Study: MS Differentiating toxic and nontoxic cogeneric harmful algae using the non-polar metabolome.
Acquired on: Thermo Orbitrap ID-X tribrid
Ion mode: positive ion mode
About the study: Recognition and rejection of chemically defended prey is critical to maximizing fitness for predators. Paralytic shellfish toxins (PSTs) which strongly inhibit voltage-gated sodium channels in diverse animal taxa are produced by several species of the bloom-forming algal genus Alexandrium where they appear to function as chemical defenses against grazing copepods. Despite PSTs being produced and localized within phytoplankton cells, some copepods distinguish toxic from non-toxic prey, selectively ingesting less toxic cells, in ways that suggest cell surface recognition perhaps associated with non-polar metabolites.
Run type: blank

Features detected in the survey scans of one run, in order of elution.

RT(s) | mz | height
130 | 837.590 | 9.9e4
130 | 508.384 | 9.9e4
130 | 878.641 | 8.9e4
130 | 443.421 | 6.2e4
130 | 772.572 | 5.6e4
130 | 397.379 | 3.6e5
130 | 453.441 | 3.2e5
130 | 635.471 | 3.1e5
130 | 659.288 | 3.1e5
130 | 690.515 | 2.4e5
130 | 498.277 | 2.2e5
130 | 672.489 | 2.1e5
130 | 790.589 | 2.1e5
130 | 512.292 | 2.0e5
130 | 275.258 | 1.7e5
130 | 870.571 | 1.6e5
130 | 670.510 | 1.5e5
130 | 374.378 | 1.2e5
130 | 892.583 | 9.4e4
130 | 836.610 | 8.9e4
130 | 396.358 | 8.0e4
130 | 769.511 | 7.8e4
130 | 399.358 | 6.1e4
130 | 915.098 | 6.1e4
130 | 359.371 | 5.9e4
130 | 696.379 | 5.2e4
131 | 626.484 | 2.9e5
131 | 746.563 | 2.9e5
131 | 792.560 | 2.1e5
131 | 681.343 | 1.9e5
131 | 848.558 | 1.5e5
131 | 599.442 | 1.5e5
131 | 752.442 | 1.3e5
131 | 939.524 | 1.1e5
131 | 603.408 | 9.6e4
131 | 544.421 | 9.3e4
131 | 1181.854 | 7.7e4
131 | 925.508 | 7.6e4
131 | 369.348 | 4.6e5
131 | 702.536 | 4.3e5
131 | 456.452 | 2.6e5
131 | 710.395 | 2.4e5
131 | 559.382 | 1.6e5
131 | 448.327 | 1.5e5
131 | 861.508 | 1.1e5
131 | 397.415 | 1.1e5
131 | 516.290 | 9.6e4
131 | 464.358 | 8.3e4
131 | 650.494 | 7.1e4
131 | 760.560 | 7.0e4
131 | 1384.986 | 5.5e4
131 | 822.755 | 5.0e4
132 | 353.389 | 5.0e5
132 | 582.458 | 3.1e5
132 | 470.468 | 2.4e5
132 | 515.355 | 2.4e5
132 | 701.510 | 2.2e5
132 | 782.518 | 2.0e5
132 | 448.363 | 1.5e5
132 | 646.489 | 1.5e5
132 | 804.532 | 1.4e5
132 | 723.524 | 1.4e5
132 | 827.046 | 1.2e5
132 | 420.332 | 1.1e5
132 | 512.467 | 8.5e4
132 | 425.287 | 5.5e4
132 | 938.678 | 5.4e4
132 | 582.473 | 5.1e4
133 | 538.431 | 4.5e5
133 | 664.492 | 3.0e5
133 | 748.534 | 2.7e5
133 | 538.483 | 1.1e5
133 | 760.505 | 1.1e5
133 | 846.651 | 8.8e4
133 | 566.514 | 8.2e4
133 | 800.573 | 7.9e4
133 | 524.467 | 7.9e4
133 | 599.944 | 7.5e4
133 | 471.329 | 3.6e5
133 | 628.463 | 1.7e5
133 | 536.452 | 1.5e5
133 | 358.368 | 1.3e5
133 | 748.557 | 1.3e5
133 | 552.499 | 1.1e5
133 | 738.492 | 1.0e5
133 | 282.279 | 1.0e5
133 | 790.083 | 8.8e4
133 | 1310.949 | 8.7e4
133 | 445.400 | 8.1e4
133 | 457.456 | 7.1e4
133 | 1238.892 | 6.7e4
133 | 584.525 | 6.7e4
133 | 528.462 | 5.7e4
134 | 450.379 | 5.4e5
134 | 411.431 | 5.3e5
134 | 427.303 | 5.0e5
134 | 422.348 | 4.5e5
134 | 704.507 | 3.4e5
134 | 355.368 | 2.0e5
134 | 752.544 | 1.9e5
134 | 526.483 | 1.7e5
134 | 480.368 | 1.6e5
134 | 405.321 | 1.4e5
134 | 255.232 | 1.4e5
134 | 732.539 | 1.2e5
134 | 428.373 | 1.2e5
134 | 492.426 | 1.2e5
134 | 540.499 | 1.2e5
134 | 602.463 | 8.8e4
134 | 478.353 | 8.3e4
134 | 327.301 | 7.2e4
134 | 642.515 | 5.1e4
134 | 693.513 | 3.8e5
134 | 344.316 | 3.5e5
134 | 400.379 | 2.6e5
134 | 406.353 | 2.3e5
134 | 527.435 | 2.3e5
134 | 779.520 | 2.3e5
134 | 484.436 | 2.2e5
134 | 731.033 | 2.2e5
134 | 801.533 | 1.1e5
134 | 520.400 | 9.7e4
134 | 598.489 | 8.7e4
134 | 709.463 | 8.1e4
134 | 1369.995 | 8.1e4
134 | 216.923 | 7.6e4
134 | 534.415 | 7.0e4
134 | 526.447 | 6.0e4
134 | 922.786 | 5.7e4
135 | 757.507 | 2.8e5
135 | 383.277 | 2.3e5
135 | 1158.715 | 2.2e5
135 | 510.436 | 2.2e5
135 | 554.463 | 1.3e5
135 | 1186.746 | 1.2e5
135 | 657.484 | 1.1e5
135 | 378.321 | 1.0e5
135 | 756.547 | 9.3e4
135 | 696.998 | 7.4e4
135 | 499.372 | 6.8e4
135 | 713.480 | 5.1e5
135 | 735.494 | 4.2e5
135 | 1163.670 | 2.4e5
135 | 660.481 | 2.1e5
135 | 781.566 | 1.8e5
135 | 712.521 | 1.8e5
135 | 478.308 | 1.0e5
135 | 522.415 | 9.2e4
135 | 581.187 | 9.2e4
135 | 492.324 | 8.6e4
135 | 616.915 | 8.5e4
135 | 818.600 | 8.4e4
135 | 508.457 | 8.2e4
135 | 643.398 | 7.9e4
135 | 638.928 | 7.8e4
135 | 904.693 | 7.6e4
135 | 427.408 | 7.5e4
135 | 298.347 | 7.2e4
135 | 536.431 | 6.8e4
135 | 396.332 | 6.4e4
135 | 848.124 | 6.1e4
135 | 594.509 | 5.8e4
135 | 519.139 | 5.6e4
136 | 390.313 | 3.3e5
136 | 722.534 | 3.0e5
136 | 466.410 | 2.9e5
136 | 759.552 | 2.4e5
136 | 537.149 | 2.2e5
136 | 372.101 | 2.1e5
136 | 644.486 | 1.7e5
136 | 594.902 | 1.7e5
136 | 559.131 | 1.4e5
136 | 892.657 | 1.3e5
136 | 383.363 | 1.2e5
136 | 405.213 | 1.1e5
136 | 616.455 | 1.1e5
136 | 936.683 | 7.3e4
136 | 650.439 | 6.8e4
136 | 412.378 | 5.5e4
136 | 422.384 | 2.8e5
136 | 788.573 | 2.6e5
136 | 435.371 | 2.2e5
136 | 599.428 | 1.6e5
136 | 444.405 | 1.4e5
136 | 412.295 | 1.3e5
136 | 392.310 | 1.2e5
136 | 290.269 | 1.1e5
136 | 385.379 | 9.3e4
136 | 687.007 | 8.8e4
136 | 738.536 | 8.7e4
136 | 462.343 | 7.8e4
136 | 811.088 | 7.6e4
136 | 608.525 | 7.1e4
136 | 872.526 | 7.1e4
136 | 665.411 | 5.9e4
136 | 546.832 | 5.6e4
137 | 550.875 | 4.7e5
137 | 804.605 | 3.5e5
137 | 572.888 | 3.1e5
137 | 394.353 | 2.9e5
137 | 668.494 | 2.5e5
137 | 455.457 | 2.2e5
137 | 403.353 | 2.0e5
137 | 848.630 | 1.9e5
137 | 377.326 | 1.8e5
137 | 600.460 | 1.8e5
137 | 650.484 | 1.3e5
137 | 599.372 | 1.2e5
137 | 555.402 | 1.0e5
137 | 686.533 | 9.9e4
137 | 398.374 | 9.7e4
137 | 399.308 | 8.9e4
137 | 1004.605 | 8.2e4
137 | 960.578 | 7.9e4
137 | 1232.822 | 7.2e4
137 | 850.786 | 6.5e4
137 | 652.551 | 5.8e4
137 | 760.578 | 4.5e5
137 | 529.400 | 3.5e5
137 | 751.555 | 3.5e5
137 | 441.441 | 3.5e5
137 | 478.389 | 2.1e5
137 | 810.586 | 1.9e5
137 | 595.403 | 1.8e5
137 | 639.444 | 1.8e5
137 | 502.389 | 1.7e5
137 | 661.457 | 1.4e5
137 | 962.735 | 1.3e5
137 | 596.525 | 9.0e4
137 | 524.819 | 8.8e4
137 | 621.385 | 8.7e4
137 | 454.425 | 7.0e4
137 | 612.468 | 6.6e4
137 | 356.909 | 6.3e4
137 | 483.446 | 6.2e4
137 | 300.290 | 5.8e4
137 | 612.556 | 5.5e4
137 | 658.541 | 5.1e4
138 | 1487.091 | 5.4e5
138 | 407.436 | 2.9e5
138 | 582.539 | 2.4e5
138 | 1188.795 | 1.6e5
138 | 595.417 | 1.6e5
138 | 427.389 | 1.3e5
138 | 333.300 | 1.3e5
138 | 573.404 | 1.1e5
138 | 508.472 | 1.1e5
138 | 617.430 | 1.1e5
138 | 577.359 | 1.0e5
138 | 642.507 | 8.5e4
138 | 437.345 | 7.8e4
138 | 610.540 | 7.4e4
138 | 522.488 | 7.3e4
139 | 716.552 | 5.4e5
139 | 576.332 | 3.3e5
139 | 624.468 | 3.0e5
139 | 353.389 | 2.6e5
139 | 531.274 | 2.2e5
139 | 1144.769 | 2.0e5
139 | 288.922 | 1.7e5
139 | 715.526 | 1.3e5
139 | 301.141 | 1.2e5
139 | 582.509 | 1.2e5
139 | 355.282 | 1.0e5
139 | 406.329 | 8.4e4
139 | 423.431 | 7.0e4
139 | 568.494 | 7.0e4
139 | 577.384 | 6.6e4
139 | 640.551 | 5.8e4
139 | 362.926 | 5.7e4
139 | 422.348 | 3.1e5
139 | 1100.743 | 2.8e5
139 | 780.576 | 2.1e5
139 | 817.594 | 2.0e5
139 | 405.321 | 1.5e5
139 | 430.364 | 1.5e5
139 | 934.667 | 1.1e5
139 | 256.264 | 1.0e5
139 | 529.865 | 1.0e5
139 | 550.431 | 5.8e4
140 | 1545.133 | 4.2e5
140 | 387.311 | 3.3e5
140 | 450.379 | 2.1e5
140 | 890.641 | 2.0e5
140 | 847.116 | 1.7e5
140 | 1061.672 | 1.5e5
140 | 226.952 | 1.4e5
140 | 173.449 | 1.3e5
140 | 441.424 | 1.3e5
140 | 551.391 | 1.2e5
140 | 1039.628 | 1.1e5
140 | 1000.678 | 1.0e5
140 | 1004.709 | 9.8e4
140 | 744.547 | 9.7e4
140 | 1041.726 | 7.7e4
140 | 916.552 | 6.7e4
140 | 425.287 | 6.7e4
140 | 1084.748 | 6.5e4
140 | 533.358 | 5.4e4
140 | 846.615 | 4.8e5
140 | 1012.691 | 4.6e5
140 | 484.836 | 3.8e5
140 | 1056.717 | 3.4e5
140 | 1017.646 | 2.0e5
140 | 973.620 | 2.0e5
140 | 580.442 | 1.8e5
140 | 809.597 | 1.6e5
140 | 960.683 | 1.4e5
140 | 474.435 | 1.4e5
140 | 606.458 | 1.3e5
140 | 383.204 | 1.2e5
140 | 995.602 | 1.1e5
140 | 798.519 | 8.9e4
140 | 480.426 | 7.2e4
140 | 383.331 | 7.0e4
141 | 929.594 | 2.2e5
141 | 665.437 | 1.9e5
141 | 996.696 | 1.7e5
141 | 956.652 | 1.5e5
141 | 413.374 | 1.5e5
141 | 492.405 | 1.2e5
141 | 568.530 | 1.2e5
141 | 564.462 | 9.8e4
141 | 624.556 | 9.1e4
141 | 393.298 | 8.1e4
141 | 777.545 | 7.8e4
141 | 612.504 | 6.5e4
141 | 444.380 | 6.4e4
141 | 952.580 | 5.7e4
141 | 336.326 | 4.0e5
141 | 493.349 | 4.0e5
141 | 1603.175 | 3.4e5
141 | 1003.843 | 3.0e5
141 | 377.322 | 2.9e5
141 | 916.657 | 2.6e5
141 | 644.486 | 2.6e5
141 | 885.568 | 2.6e5
141 | 952.670 | 2.2e5
141 | 411.395 | 2.0e5
141 | 688.513 | 1.9e5
141 | 711.505 | 1.7e5
141 | 509.461 | 1.5e5
141 | 356.352 | 1.2e5
141 | 912.626 | 1.2e5
141 | 386.411 | 1.2e5
141 | 720.623 | 1.2e5
141 | 314.318 | 1.0e5
141 | 173.133 | 8.8e4
141 | 518.405 | 8.7e4
141 | 442.445 | 8.4e4
141 | 734.020 | 7.6e4
141 | 479.392 | 7.3e4
141 | 459.416 | 6.7e4
142 | 872.631 | 5.1e5
142 | 471.452 | 3.5e5
142 | 436.342 | 3.1e5
142 | 693.735 | 2.6e5
142 | 487.447 | 2.3e5
142 | 797.515 | 2.3e5
142 | 698.641 | 2.1e5
142 | 864.617 | 2.1e5
142 | 524.504 | 2.0e5
142 | 413.410 | 1.8e5
142 | 908.644 | 1.8e5
142 | 621.410 | 1.7e5
142 | 498.499 | 1.3e5
142 | 473.431 | 5.1e5
142 | 820.591 | 3.1e5
142 | 841.542 | 2.8e5
142 | 732.539 | 2.4e5
142 | 709.463 | 2.4e5
142 | 510.488 | 2.2e5
142 | 776.565 | 2.2e5
142 | 753.489 | 2.1e5
142 | 468.441 | 1.9e5
142 | 689.492 | 1.8e5
142 | 524.452 | 1.8e5
142 | 536.416 | 1.6e5
142 | 875.636 | 1.4e5
142 | 838.618 | 1.3e5
142 | 382.310 | 1.3e5
142 | 645.466 | 8.4e4
142 | 906.670 | 7.8e4
142 | 842.583 | 6.3e4
143 | 1661.216 | 3.6e5
143 | 951.575 | 2.5e5
143 | 716.611 | 2.5e5
143 | 506.218 | 2.3e5
143 | 452.494 | 2.2e5
143 | 423.383 | 1.8e5
143 | 498.452 | 1.5e5
143 | 619.502 | 1.4e5
143 | 667.981 | 1.3e5
143 | 770.668 | 1.2e5
143 | 282.279 | 1.2e5
143 | 757.652 | 1.2e5
144 | 863.523 | 4.8e5
144 | 501.376 | 4.7e5
144 | 907.549 | 2.8e5
144 | 511.376 | 2.2e5
